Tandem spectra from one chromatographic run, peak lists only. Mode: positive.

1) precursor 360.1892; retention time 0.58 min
strong (>30%): 360.190
medium (5-30%): 84.081 86.097 116.902 216.123 241.116 342.179
weak (<5%): 109.081 129.102 164.951 201.059

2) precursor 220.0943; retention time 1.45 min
strong (>30%): 90.977 220.094
medium (5-30%): 182.829
weak (<5%): 84.864

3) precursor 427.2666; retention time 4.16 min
strong (>30%): 427.267
medium (5-30%): 101.060
weak (<5%): 59.050 98.084 98.096 105.070 109.017 115.965 138.900 147.881 260.759 303.765 336.858 425.719

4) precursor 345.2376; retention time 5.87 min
strong (>30%): 345.238
medium (5-30%): 90.977 91.889
weak (<5%): 51.978 64.978 66.916 69.923 80.903 80.948 81.070 89.060 95.085 97.065 103.004 127.950 135.117 182.108 279.234

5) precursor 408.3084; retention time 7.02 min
strong (>30%): 81.019 94.026 250.178
medium (5-30%): 108.042 122.058 136.074 150.089 164.105 178.120 192.136 195.123 206.152 221.175 236.162 251.182 266.173
weak (<5%): 89.060 95.034 97.065 220.167 222.179 248.162

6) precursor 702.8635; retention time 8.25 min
strong (>30%): 90.977 158.964 226.951
medium (5-30%): 294.939 362.926
weak (<5%): 227.955 430.914

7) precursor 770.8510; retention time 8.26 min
strong (>30%): 90.977 158.964 226.952
medium (5-30%): 227.955 362.925
weak (<5%): 55.082 78.874 87.897 91.888 118.108 135.842 154.963 254.251 294.939 346.266 430.914 466.551

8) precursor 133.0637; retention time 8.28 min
strong (>30%): 89.002 98.007 117.960
medium (5-30%): 88.004 90.001 99.006 119.957 133.064
weak (<5%): 64.928 79.997 91.001 92.037 93.045 97.010 100.014 101.012 115.964 118.968 123.965

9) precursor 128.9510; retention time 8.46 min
strong (>30%): 87.004 113.964
medium (5-30%): 77.999 86.006 88.953 96.009
weak (<5%): 84.045 111.969 112.967
